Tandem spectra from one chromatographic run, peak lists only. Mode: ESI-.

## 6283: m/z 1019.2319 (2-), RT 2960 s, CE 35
Masse 1104.690 Int. 31 | Masse 856.702 Int. 33 | Masse 844.219 Int. 100

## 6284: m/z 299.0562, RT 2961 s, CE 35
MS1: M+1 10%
Masse 284.044 Int. 100

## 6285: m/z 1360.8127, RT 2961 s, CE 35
Masse 679.840 Int. 35 | Masse 678.791 Int. 33 | Masse 636.151 Int. 86 | Masse 635.119 Int. 100 | Masse 593.247 Int. 3

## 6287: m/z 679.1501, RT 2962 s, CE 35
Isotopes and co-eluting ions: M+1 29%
Masse 635.155 Int. 100

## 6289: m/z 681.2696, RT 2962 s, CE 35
Masse 663.322 Int. 18 | Masse 662.562 Int. 4 | Masse 649.272 Int. 100 | Masse 637.170 Int. 39 | Masse 631.395 Int. 13 | Masse 621.194 Int. 72 | Masse 605.214 Int. 3 | Masse 589.342 Int. 13 | Masse 588.720 Int. 4 | Masse 523.307 Int. 9

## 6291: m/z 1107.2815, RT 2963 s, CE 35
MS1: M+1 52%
Masse 1010.680 Int. 75 | Masse 970.719 Int. 49 | Masse 933.212 Int. 100 | Masse 903.717 Int. 52

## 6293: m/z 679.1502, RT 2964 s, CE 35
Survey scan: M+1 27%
Masse 635.118 Int. 100

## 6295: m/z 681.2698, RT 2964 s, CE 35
Masse 663.229 Int. 23 | Masse 662.176 Int. 2 | Masse 649.230 Int. 100 | Masse 648.186 Int. 5 | Masse 637.274 Int. 40 | Masse 636.620 Int. 5 | Masse 631.159 Int. 17 | Masse 621.193 Int. 66 | Masse 620.442 Int. 6 | Masse 605.213 Int. 2 | Masse 589.357 Int. 20 | Masse 588.671 Int. 4 | Masse 523.250 Int. 6

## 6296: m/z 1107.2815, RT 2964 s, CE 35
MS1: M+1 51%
Masse 1089.832 Int. 82 | Masse 1048.528 Int. 100 | Masse 887.698 Int. 82

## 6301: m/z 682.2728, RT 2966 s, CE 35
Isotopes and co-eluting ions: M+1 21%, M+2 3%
Masse 664.227 Int. 26 | Masse 663.354 Int. 15 | Masse 650.270 Int. 100 | Masse 649.393 Int. 50 | Masse 638.176 Int. 19 | Masse 632.336 Int. 15 | Masse 631.349 Int. 5 | Masse 622.220 Int. 83 | Masse 621.256 Int. 38 | Masse 606.418 Int. 3 | Masse 590.326 Int. 19 | Masse 589.296 Int. 7 | Masse 588.337 Int. 3 | Masse 546.373 Int. 2 | Masse 524.299 Int. 7 | Masse 523.265 Int. 5

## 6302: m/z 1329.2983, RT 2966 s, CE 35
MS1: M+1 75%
Masse 1310.249 Int. 100 | Masse 1029.037 Int. 44 | Masse 842.797 Int. 93 | Masse 829.621 Int. 50 | Masse 757.117 Int. 73

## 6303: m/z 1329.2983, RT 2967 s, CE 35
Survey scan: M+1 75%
Masse 1285.458 Int. 100 | Masse 1161.083 Int. 60 | Masse 1135.571 Int. 59

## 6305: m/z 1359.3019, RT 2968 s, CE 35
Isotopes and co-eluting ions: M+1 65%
Masse 863.812 Int. 100

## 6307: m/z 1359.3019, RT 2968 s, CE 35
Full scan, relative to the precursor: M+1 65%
Masse 1206.634 Int. 38 | Masse 663.494 Int. 100

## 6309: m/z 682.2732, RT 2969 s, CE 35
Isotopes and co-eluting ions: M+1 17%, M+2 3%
Masse 664.244 Int. 27 | Masse 663.216 Int. 12 | Masse 650.223 Int. 100 | Masse 649.248 Int. 48 | Masse 638.306 Int. 4 | Masse 632.289 Int. 11 | Masse 631.198 Int. 6 | Masse 622.226 Int. 68 | Masse 621.281 Int. 41 | Masse 606.442 Int. 2 | Masse 590.205 Int. 18 | Masse 589.388 Int. 10 | Masse 546.328 Int. 3 | Masse 524.318 Int. 6 | Masse 523.190 Int. 5

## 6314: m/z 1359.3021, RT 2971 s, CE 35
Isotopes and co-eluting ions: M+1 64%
Masse 679.831 Int. 37 | Masse 678.735 Int. 41 | Masse 636.202 Int. 84 | Masse 635.068 Int. 100 | Masse 594.196 Int. 3 | Masse 593.136 Int. 6 | Masse 576.316 Int. 4 | Masse 575.169 Int. 8

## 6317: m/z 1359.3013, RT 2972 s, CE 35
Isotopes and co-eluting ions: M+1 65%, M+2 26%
Masse 1315.100 Int. 3 | Masse 679.936 Int. 21 | Masse 678.904 Int. 25 | Masse 636.168 Int. 79 | Masse 635.147 Int. 100 | Masse 594.242 Int. 6 | Masse 593.183 Int. 6 | Masse 576.146 Int. 5 | Masse 575.136 Int. 6

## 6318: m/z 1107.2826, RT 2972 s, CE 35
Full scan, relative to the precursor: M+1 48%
Masse 1091.463 Int. 33 | Masse 1065.554 Int. 100 | Masse 1047.270 Int. 68 | Masse 1021.142 Int. 39 | Masse 933.392 Int. 90 | Masse 677.379 Int. 25

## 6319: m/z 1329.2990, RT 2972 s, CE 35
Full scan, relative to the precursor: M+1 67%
Masse 1285.640 Int. 100 | Masse 1254.098 Int. 26 | Masse 1241.579 Int. 49 | Masse 683.571 Int. 20 | Masse 514.483 Int. 20

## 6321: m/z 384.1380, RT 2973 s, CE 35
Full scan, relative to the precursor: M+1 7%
Masse 369.255 Int. 3 | Masse 180.109 Int. 100 | Masse 179.010 Int. 72 | Masse 165.048 Int. 14 | Masse 164.111 Int. 21

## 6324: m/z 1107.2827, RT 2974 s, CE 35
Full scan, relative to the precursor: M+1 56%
Masse 1091.488 Int. 56 | Masse 1087.012 Int. 100 | Masse 1065.208 Int. 18 | Masse 1048.877 Int. 48 | Masse 937.352 Int. 36 | Masse 933.339 Int. 36 | Masse 914.344 Int. 66 | Masse 667.147 Int. 51 | Masse 565.552 Int. 15 | Masse 451.023 Int. 26

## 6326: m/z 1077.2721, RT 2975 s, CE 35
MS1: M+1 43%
Masse 1011.314 Int. 21 | Masse 981.575 Int. 26 | Masse 974.941 Int. 23 | Masse 957.118 Int. 40 | Masse 933.561 Int. 84 | Masse 874.418 Int. 19 | Masse 751.401 Int. 86 | Masse 749.283 Int. 28 | Masse 722.791 Int. 28 | Masse 721.422 Int. 37 | Masse 681.735 Int. 21 | Masse 665.402 Int. 16 | Masse 625.361 Int. 100 | Masse 475.544 Int. 18 | Masse 441.217 Int. 21 | Masse 371.302 Int. 14

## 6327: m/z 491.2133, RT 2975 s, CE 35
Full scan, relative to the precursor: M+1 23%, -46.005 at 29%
Masse 473.313 Int. 68 | Masse 463.384 Int. 23 | Masse 449.467 Int. 4 | Masse 447.300 Int. 22 | Masse 445.235 Int. 62 | Masse 431.173 Int. 37 | Masse 429.316 Int. 14 | Masse 383.210 Int. 5 | Masse 373.143 Int. 4 | Masse 347.264 Int. 4 | Masse 337.111 Int. 7 | Masse 335.203 Int. 100 | Masse 325.146 Int. 4 | Masse 315.235 Int. 7 | Masse 311.274 Int. 3 | Masse 293.194 Int. 7 | Masse 281.137 Int. 6 | Masse 274.975 Int. 10 | Masse 193.103 Int. 4 | Masse 174.987 Int. 28 | Masse 161.069 Int. 11 | Masse 156.885 Int. 4

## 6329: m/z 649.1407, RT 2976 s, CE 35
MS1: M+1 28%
Masse 631.336 Int. 25 | Masse 630.682 Int. 5 | Masse 621.284 Int. 29 | Masse 620.608 Int. 4 | Masse 613.473 Int. 2 | Masse 607.235 Int. 6 | Masse 605.228 Int. 14 | Masse 603.278 Int. 5 | Masse 589.166 Int. 23 | Masse 587.289 Int. 5 | Masse 545.309 Int. 8 | Masse 495.328 Int. 2 | Masse 492.304 Int. 100 | Masse 491.166 Int. 5 | Masse 474.402 Int. 5 | Masse 473.528 Int. 4 | Masse 465.300 Int. 9 | Masse 464.225 Int. 10

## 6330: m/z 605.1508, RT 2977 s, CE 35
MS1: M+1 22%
Masse 563.183 Int. 64 | Masse 545.223 Int. 28 | Masse 473.149 Int. 32 | Masse 455.166 Int. 3 | Masse 443.211 Int. 5 | Masse 311.144 Int. 4 | Masse 269.062 Int. 100

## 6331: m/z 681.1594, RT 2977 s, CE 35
Masse 663.222 Int. 21 | Masse 662.250 Int. 3 | Masse 649.319 Int. 100 | Masse 648.243 Int. 14 | Masse 637.293 Int. 8 | Masse 636.167 Int. 23 | Masse 631.347 Int. 14 | Masse 630.550 Int. 3 | Masse 621.314 Int. 62 | Masse 620.460 Int. 14 | Masse 605.279 Int. 3 | Masse 589.284 Int. 17 | Masse 588.396 Int. 3 | Masse 523.236 Int. 7

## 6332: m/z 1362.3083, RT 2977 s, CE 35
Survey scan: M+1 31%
Masse 1343.110 Int. 45 | Masse 1338.010 Int. 27 | Masse 1317.607 Int. 67 | Masse 1282.923 Int. 48 | Masse 1185.516 Int. 79 | Masse 815.283 Int. 16 | Masse 797.047 Int. 21 | Masse 743.295 Int. 69 | Masse 688.941 Int. 28 | Masse 637.030 Int. 79 | Masse 636.260 Int. 53 | Masse 635.599 Int. 71 | Masse 593.017 Int. 47 | Masse 576.285 Int. 100

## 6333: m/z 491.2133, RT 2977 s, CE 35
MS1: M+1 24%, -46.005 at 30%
Masse 473.267 Int. 66 | Masse 463.309 Int. 11 | Masse 455.319 Int. 4 | Masse 447.295 Int. 28 | Masse 445.278 Int. 46 | Masse 431.310 Int. 33 | Masse 429.368 Int. 11 | Masse 411.298 Int. 3 | Masse 373.258 Int. 7 | Masse 353.212 Int. 5 | Masse 337.194 Int. 7 | Masse 335.166 Int. 100 | Masse 329.074 Int. 3 | Masse 315.252 Int. 11 | Masse 281.271 Int. 4 | Masse 275.148 Int. 7 | Masse 251.163 Int. 4 | Masse 249.172 Int. 3 | Masse 174.956 Int. 21 | Masse 160.965 Int. 7 | Masse 158.916 Int. 4 | Masse 157.017 Int. 7

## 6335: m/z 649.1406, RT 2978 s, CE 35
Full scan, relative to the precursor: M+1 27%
Masse 631.334 Int. 36 | Masse 621.303 Int. 36 | Masse 607.214 Int. 10 | Masse 605.258 Int. 22 | Masse 603.379 Int. 4 | Masse 589.342 Int. 36 | Masse 588.338 Int. 10 | Masse 587.320 Int. 8 | Masse 545.295 Int. 8 | Masse 492.262 Int. 100 | Masse 491.365 Int. 12 | Masse 483.404 Int. 3 | Masse 474.255 Int. 8 | Masse 473.303 Int. 3 | Masse 465.328 Int. 8 | Masse 464.262 Int. 9 | Masse 447.301 Int. 5

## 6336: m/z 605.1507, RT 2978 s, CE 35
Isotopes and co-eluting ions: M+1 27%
Masse 563.235 Int. 60 | Masse 545.175 Int. 28 | Masse 473.184 Int. 35 | Masse 443.231 Int. 6 | Masse 311.117 Int. 4 | Masse 269.045 Int. 100

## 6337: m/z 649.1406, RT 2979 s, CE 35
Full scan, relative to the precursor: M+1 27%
Masse 632.337 Int. 23 | Masse 631.303 Int. 36 | Masse 622.287 Int. 14 | Masse 621.264 Int. 27 | Masse 606.153 Int. 6 | Masse 605.203 Int. 9 | Masse 603.270 Int. 3 | Masse 590.276 Int. 9 | Masse 589.299 Int. 13 | Masse 588.264 Int. 4 | Masse 587.401 Int. 7 | Masse 546.313 Int. 3 | Masse 493.298 Int. 47 | Masse 492.158 Int. 100 | Masse 487.479 Int. 3 | Masse 483.367 Int. 3 | Masse 475.378 Int. 2 | Masse 474.161 Int. 12 | Masse 466.305 Int. 6 | Masse 465.346 Int. 8 | Masse 464.214 Int. 12 | Masse 405.346 Int. 3

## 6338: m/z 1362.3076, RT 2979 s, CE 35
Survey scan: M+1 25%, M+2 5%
Masse 1317.318 Int. 27 | Masse 1289.370 Int. 29 | Masse 1275.635 Int. 83 | Masse 1267.703 Int. 24 | Masse 1253.639 Int. 50 | Masse 1214.317 Int. 76 | Masse 861.467 Int. 85 | Masse 779.577 Int. 41 | Masse 727.526 Int. 55 | Masse 636.073 Int. 100 | Masse 621.454 Int. 59

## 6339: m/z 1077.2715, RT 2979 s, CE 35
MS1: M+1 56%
Masse 1059.249 Int. 27 | Masse 1033.263 Int. 20 | Masse 1016.392 Int. 10 | Masse 1015.267 Int. 13 | Masse 975.005 Int. 63 | Masse 945.857 Int. 6 | Masse 939.104 Int. 8 | Masse 933.365 Int. 100 | Masse 765.066 Int. 16 | Masse 667.314 Int. 27 | Masse 625.268 Int. 25 | Masse 617.281 Int. 13 | Masse 607.215 Int. 22 | Masse 563.405 Int. 10 | Masse 415.328 Int. 14 | Masse 371.058 Int. 21 | Masse 312.681 Int. 13

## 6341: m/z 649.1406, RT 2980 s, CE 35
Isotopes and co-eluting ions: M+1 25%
Masse 632.347 Int. 8 | Masse 631.330 Int. 27 | Masse 622.267 Int. 12 | Masse 621.267 Int. 38 | Masse 619.632 Int. 4 | Masse 608.384 Int. 6 | Masse 606.261 Int. 5 | Masse 605.284 Int. 4 | Masse 603.361 Int. 8 | Masse 590.305 Int. 11 | Masse 589.284 Int. 20 | Masse 586.800 Int. 4 | Masse 546.122 Int. 3 | Masse 493.339 Int. 34 | Masse 492.231 Int. 100 | Masse 491.147 Int. 6 | Masse 475.250 Int. 4 | Masse 474.339 Int. 5 | Masse 473.380 Int. 11 | Masse 465.224 Int. 4 | Masse 464.198 Int. 5 | Masse 447.220 Int. 4

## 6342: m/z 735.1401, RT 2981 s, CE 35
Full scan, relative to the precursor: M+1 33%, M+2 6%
Masse 717.345 Int. 13 | Masse 716.360 Int. 3 | Masse 705.306 Int. 3 | Masse 704.109 Int. 3 | Masse 690.842 Int. 10 | Masse 675.347 Int. 7 | Masse 674.619 Int. 2 | Masse 661.224 Int. 2 | Masse 649.106 Int. 25 | Masse 648.311 Int. 4 | Masse 647.104 Int. 100 | Masse 645.493 Int. 3 | Masse 578.096 Int. 4 | Masse 577.034 Int. 14 | Masse 565.096 Int. 2 | Masse 563.386 Int. 2 | Masse 559.406 Int. 5 | Masse 558.354 Int. 3 | Masse 531.297 Int. 2 | Masse 465.030 Int. 2 | Masse 430.078 Int. 2 | Masse 349.081 Int. 3

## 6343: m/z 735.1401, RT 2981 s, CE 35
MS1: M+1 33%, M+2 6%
Masse 717.540 Int. 82 | Masse 692.331 Int. 20 | Masse 691.514 Int. 88 | Masse 675.321 Int. 29 | Masse 673.141 Int. 12 | Masse 663.449 Int. 11 | Masse 649.904 Int. 14 | Masse 649.162 Int. 15 | Masse 648.137 Int. 34 | Masse 645.190 Int. 37 | Masse 633.340 Int. 26 | Masse 591.326 Int. 25 | Masse 581.275 Int. 14 | Masse 578.048 Int. 47 | Masse 577.189 Int. 19 | Masse 564.158 Int. 17 | Masse 560.487 Int. 18 | Masse 559.324 Int. 100 | Masse 555.353 Int. 21 | Masse 546.372 Int. 31 | Masse 275.038 Int. 13 | Masse 269.296 Int. 11

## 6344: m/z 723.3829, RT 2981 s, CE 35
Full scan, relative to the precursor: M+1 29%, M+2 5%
Masse 705.298 Int. 100 | Masse 703.115 Int. 79 | Masse 681.448 Int. 13 | Masse 679.039 Int. 38 | Masse 677.499 Int. 12 | Masse 661.284 Int. 12 | Masse 645.417 Int. 8 | Masse 637.122 Int. 15 | Masse 611.335 Int. 10 | Masse 607.237 Int. 15 | Masse 601.601 Int. 10 | Masse 593.937 Int. 10 | Masse 587.495 Int. 11 | Masse 583.143 Int. 9 | Masse 547.272 Int. 73 | Masse 545.240 Int. 12 | Masse 541.333 Int. 16 | Masse 481.332 Int. 38 | Masse 478.874 Int. 12 | Masse 475.359 Int. 12 | Masse 403.071 Int. 13 | Masse 385.036 Int. 18

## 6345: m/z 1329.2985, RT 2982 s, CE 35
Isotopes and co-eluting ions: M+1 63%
Masse 1311.511 Int. 97 | Masse 1286.622 Int. 28 | Masse 1234.295 Int. 25 | Masse 1183.555 Int. 45 | Masse 1167.348 Int. 33 | Masse 1092.288 Int. 17 | Masse 1004.149 Int. 22 | Masse 843.464 Int. 43 | Masse 724.979 Int. 17 | Masse 697.335 Int. 50 | Masse 680.194 Int. 100 | Masse 662.333 Int. 13 | Masse 636.148 Int. 47 | Masse 629.217 Int. 43 | Masse 620.289 Int. 25 | Masse 606.170 Int. 28 | Masse 605.290 Int. 56 | Masse 491.465 Int. 51

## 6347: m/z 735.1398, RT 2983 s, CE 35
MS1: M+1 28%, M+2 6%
Masse 647.110 Int. 100

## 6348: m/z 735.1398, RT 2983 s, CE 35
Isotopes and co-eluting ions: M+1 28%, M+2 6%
Masse 718.247 Int. 14 | Masse 717.069 Int. 14 | Masse 707.387 Int. 17 | Masse 692.252 Int. 10 | Masse 691.272 Int. 8 | Masse 676.140 Int. 26 | Masse 673.276 Int. 11 | Masse 650.174 Int. 53 | Masse 648.209 Int. 100 | Masse 647.434 Int. 23 | Masse 646.312 Int. 11 | Masse 634.327 Int. 9 | Masse 633.249 Int. 21 | Masse 592.417 Int. 36 | Masse 591.154 Int. 28 | Masse 588.500 Int. 13 | Masse 578.076 Int. 13 | Masse 575.080 Int. 9 | Masse 560.410 Int. 16 | Masse 559.478 Int. 16 | Masse 535.483 Int. 7 | Masse 394.301 Int. 11

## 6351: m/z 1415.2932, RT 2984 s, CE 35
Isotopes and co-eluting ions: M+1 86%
Masse 1366.376 Int. 47 | Masse 1190.429 Int. 63 | Masse 563.329 Int. 100

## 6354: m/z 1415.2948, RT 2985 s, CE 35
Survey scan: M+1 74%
Masse 1240.389 Int. 100 | Masse 527.063 Int. 54 | Masse 518.481 Int. 44 | Masse 429.427 Int. 85

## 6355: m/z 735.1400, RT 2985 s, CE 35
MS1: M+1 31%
Masse 719.344 Int. 7 | Masse 718.466 Int. 3 | Masse 692.641 Int. 3 | Masse 651.227 Int. 2 | Masse 649.186 Int. 100 | Masse 648.158 Int. 13 | Masse 647.179 Int. 15

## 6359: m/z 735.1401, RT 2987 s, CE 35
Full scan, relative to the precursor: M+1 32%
Masse 719.169 Int. 2 | Masse 649.259 Int. 100 | Masse 648.273 Int. 17 | Masse 647.101 Int. 11

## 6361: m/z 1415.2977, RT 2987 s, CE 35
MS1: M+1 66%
Masse 1371.678 Int. 100 | Masse 931.395 Int. 49 | Masse 679.165 Int. 28 | Masse 645.875 Int. 31

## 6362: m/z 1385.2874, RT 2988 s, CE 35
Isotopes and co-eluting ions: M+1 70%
Masse 1350.089 Int. 100 | Masse 1340.262 Int. 61 | Masse 1330.573 Int. 26 | Masse 1324.975 Int. 73 | Masse 1296.575 Int. 35 | Masse 1242.170 Int. 35 | Masse 1174.099 Int. 35 | Masse 1164.518 Int. 35 | Masse 1147.144 Int. 35 | Masse 703.466 Int. 83 | Masse 685.392 Int. 31 | Masse 587.092 Int. 26

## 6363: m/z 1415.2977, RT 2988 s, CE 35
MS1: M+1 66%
Masse 1372.610 Int. 60 | Masse 1371.947 Int. 55 | Masse 1255.030 Int. 63 | Masse 1223.980 Int. 100 | Masse 1053.113 Int. 56 | Masse 593.316 Int. 44

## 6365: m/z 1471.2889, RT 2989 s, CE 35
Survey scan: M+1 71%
Masse 690.310 Int. 100 | Masse 615.459 Int. 69

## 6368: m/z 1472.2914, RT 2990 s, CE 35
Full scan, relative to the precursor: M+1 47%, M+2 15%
Masse 1426.531 Int. 7 | Masse 1384.413 Int. 3 | Masse 829.150 Int. 2 | Masse 820.993 Int. 2 | Masse 735.137 Int. 8 | Masse 734.515 Int. 18 | Masse 647.134 Int. 100 | Masse 604.991 Int. 9 | Masse 587.222 Int. 68 | Masse 545.120 Int. 2

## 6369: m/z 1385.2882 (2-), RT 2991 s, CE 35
Masse 1367.120 Int. 100 | Masse 1340.346 Int. 77 | Masse 1294.930 Int. 39 | Masse 1259.930 Int. 32 | Masse 1144.130 Int. 93 | Masse 587.074 Int. 81 | Masse 533.600 Int. 69

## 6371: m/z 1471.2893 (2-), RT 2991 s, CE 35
Masse 1426.064 Int. 88 | Masse 820.316 Int. 28 | Masse 734.270 Int. 100 | Masse 616.262 Int. 38

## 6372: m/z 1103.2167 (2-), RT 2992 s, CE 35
Masse 1085.540 Int. 61 | Masse 1071.242 Int. 73 | Masse 1060.080 Int. 52 | Masse 1058.866 Int. 90 | Masse 1041.325 Int. 60 | Masse 1022.958 Int. 32 | Masse 1007.526 Int. 46 | Masse 981.437 Int. 38 | Masse 942.092 Int. 28 | Masse 939.391 Int. 25 | Masse 929.823 Int. 61 | Masse 927.247 Int. 100 | Masse 765.325 Int. 23 | Masse 729.580 Int. 33 | Masse 681.417 Int. 33 | Masse 677.430 Int. 86 | Masse 673.452 Int. 25 | Masse 605.226 Int. 47 | Masse 509.272 Int. 41 | Masse 487.508 Int. 37 | Masse 421.181 Int. 28 | Masse 373.238 Int. 37

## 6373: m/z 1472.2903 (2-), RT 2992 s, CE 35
Masse 1426.174 Int. 3 | Masse 734.882 Int. 31 | Masse 647.136 Int. 100 | Masse 605.270 Int. 10 | Masse 587.142 Int. 58 | Masse 545.090 Int. 5

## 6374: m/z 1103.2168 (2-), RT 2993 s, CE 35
Masse 1085.453 Int. 100 | Masse 1059.412 Int. 27 | Masse 1041.121 Int. 35 | Masse 1026.872 Int. 73 | Masse 982.211 Int. 18 | Masse 937.272 Int. 56 | Masse 927.561 Int. 89 | Masse 813.856 Int. 29 | Masse 784.539 Int. 23 | Masse 777.523 Int. 49 | Masse 674.112 Int. 62 | Masse 621.109 Int. 60 | Masse 473.630 Int. 29 | Masse 457.385 Int. 49 | Masse 415.958 Int. 87 | Masse 399.042 Int. 49

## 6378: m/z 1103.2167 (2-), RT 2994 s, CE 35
Masse 1085.313 Int. 14 | Masse 1059.373 Int. 100 | Masse 1045.609 Int. 22 | Masse 982.375 Int. 13 | Masse 981.113 Int. 10 | Masse 973.184 Int. 13 | Masse 927.634 Int. 39 | Masse 820.785 Int. 56 | Masse 755.430 Int. 8 | Masse 718.199 Int. 12 | Masse 667.484 Int. 8 | Masse 665.440 Int. 11 | Masse 648.594 Int. 36 | Masse 605.363 Int. 29 | Masse 593.353 Int. 8 | Masse 379.322 Int. 19

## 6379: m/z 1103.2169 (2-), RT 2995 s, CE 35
Masse 1085.653 Int. 38 | Masse 1072.470 Int. 32 | Masse 1059.202 Int. 16 | Masse 1058.414 Int. 51 | Masse 1043.031 Int. 30 | Masse 1040.608 Int. 30 | Masse 1014.310 Int. 13 | Masse 941.355 Int. 100 | Masse 923.086 Int. 45 | Masse 898.005 Int. 59 | Masse 781.080 Int. 44 | Masse 779.150 Int. 16 | Masse 777.353 Int. 15 | Masse 679.224 Int. 15 | Masse 645.281 Int. 12 | Masse 417.038 Int. 40

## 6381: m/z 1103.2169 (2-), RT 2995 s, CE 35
Masse 1086.512 Int. 54 | Masse 1085.514 Int. 27 | Masse 1072.084 Int. 14 | Masse 1008.444 Int. 100 | Masse 969.027 Int. 39 | Masse 928.142 Int. 61 | Masse 923.908 Int. 41 | Masse 895.614 Int. 24 | Masse 779.382 Int. 73 | Masse 758.844 Int. 39 | Masse 749.203 Int. 41 | Masse 703.274 Int. 21 | Masse 667.263 Int. 21 | Masse 616.000 Int. 19 | Masse 491.520 Int. 21 | Masse 410.347 Int. 27 | Masse 351.164 Int. 19

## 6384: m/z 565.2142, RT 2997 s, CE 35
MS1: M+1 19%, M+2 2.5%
Masse 523.318 Int. 2 | Masse 521.299 Int. 100 | Masse 504.389 Int. 6 | Masse 447.257 Int. 5 | Masse 445.350 Int. 2 | Masse 433.152 Int. 8 | Masse 431.273 Int. 3 | Masse 403.340 Int. 3 | Masse 313.203 Int. 3 | Masse 271.147 Int. 12 | Masse 270.183 Int. 19 | Masse 269.073 Int. 21 | Masse 227.005 Int. 18

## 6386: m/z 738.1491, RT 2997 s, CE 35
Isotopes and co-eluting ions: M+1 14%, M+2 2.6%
Masse 720.457 Int. 2 | Masse 719.391 Int. 8 | Masse 650.157 Int. 100 | Masse 648.172 Int. 17 | Masse 647.435 Int. 2

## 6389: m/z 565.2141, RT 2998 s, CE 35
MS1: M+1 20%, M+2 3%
Masse 550.177 Int. 4 | Masse 547.461 Int. 5 | Masse 546.410 Int. 5 | Masse 523.300 Int. 4 | Masse 521.256 Int. 75 | Masse 519.227 Int. 6 | Masse 505.334 Int. 5 | Masse 504.389 Int. 19 | Masse 503.491 Int. 7 | Masse 447.284 Int. 8 | Masse 443.938 Int. 5 | Masse 433.260 Int. 23 | Masse 432.292 Int. 21 | Masse 431.176 Int. 7 | Masse 422.998 Int. 4 | Masse 414.066 Int. 4 | Masse 403.412 Int. 13 | Masse 307.204 Int. 3 | Masse 271.065 Int. 69 | Masse 270.127 Int. 70 | Masse 269.124 Int. 100 | Masse 227.164 Int. 38

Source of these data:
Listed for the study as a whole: Petroselinum crispum, blank sample
Instrument: LTQ-FT (Thermo Fisher Scientific)
This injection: tissue: shoot; treatment: greenhouse grown, 15N labeled; cultivar: Paramount; organism: Petroselinum crispum
Data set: LC-MS analysis of parsley
